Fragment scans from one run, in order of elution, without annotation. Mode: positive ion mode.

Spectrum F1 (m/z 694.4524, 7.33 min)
109.102(138); 243.172(215); 243.213(205); 245.187(130); 353.262(209); 397.201(138); 419.313(185); 419.332(424); 419.346(212); 437.345(753); 479.351(454); 539.368(258); 539.393(193); 599.403(999)

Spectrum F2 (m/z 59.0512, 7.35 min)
41.042(86); 42.015(119); 43.021(999); 44.028(55); 53.004(49)

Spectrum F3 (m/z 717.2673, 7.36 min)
121.099(16); 133.063(11); 384.333(19); 495.130(11); 495.151(32); 593.216(46); 593.240(23); 659.249(36); 699.391(50); 717.271(999)

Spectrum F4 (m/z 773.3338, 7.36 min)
95.087(32); 367.155(999); 517.110(103); 517.130(108); 717.280(38); 773.323(342)

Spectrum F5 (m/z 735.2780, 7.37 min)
313.110(27); 320.260(68); 381.136(67); 527.181(26); 591.124(55); 633.153(57); 633.189(29); 645.216(39); 667.220(123); 679.223(272); 703.204(55); 703.246(403); 703.282(140); 735.281(999)

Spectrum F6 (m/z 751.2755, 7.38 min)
296.259(203); 325.069(128); 341.061(126); 381.122(105); 381.138(195); 383.148(112); 397.120(201); 397.134(316); 677.208(484); 695.204(999); 695.234(335); 719.234(173); 719.305(96); 751.270(653)

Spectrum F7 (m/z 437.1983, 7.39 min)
69.075(129); 105.072(179); 153.087(192); 163.039(223); 185.097(106); 191.001(427); 203.108(221); 205.051(222); 207.025(363); 207.035(642); 281.050(130); 297.079(999); 381.132(451); 391.324(230)

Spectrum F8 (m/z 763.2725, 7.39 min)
381.167(128); 383.149(96); 393.128(65); 394.138(152); 395.114(271); 395.145(76); 439.206(91); 471.116(47); 497.116(49); 703.236(116); 707.182(116); 745.268(506); 746.360(89); 763.282(999)

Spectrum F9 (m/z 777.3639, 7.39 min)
137.056(144); 165.056(84); 177.053(65); 233.159(100); 313.116(232); 369.169(660); 381.181(96); 439.217(309); 440.211(172); 521.191(112); 708.259(131); 721.249(308); 745.264(134); 777.361(999)

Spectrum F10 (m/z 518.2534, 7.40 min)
80.051(999); 121.063(51); 151.040(84); 151.078(195); 177.054(38); 191.104(47); 203.100(37); 203.109(101); 205.123(94); 219.069(93); 233.082(174); 308.297(40); 383.151(727); 439.214(560)

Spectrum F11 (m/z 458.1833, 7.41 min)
121.064(296); 149.058(264); 151.068(264); 203.102(537); 203.121(231); 205.121(806); 215.973(318); 216.977(993); 233.077(659); 272.037(487); 383.138(741); 402.117(434); 421.080(999); 439.209(227)

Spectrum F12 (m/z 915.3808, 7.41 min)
439.215(46); 461.193(223); 477.167(999)

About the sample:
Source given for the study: unidentified soil organisms
MS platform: TripleTOF 5600
Method: positive mode, TripleTOF 5600
Material: soil
Data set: Nitrogen deposition soil samples
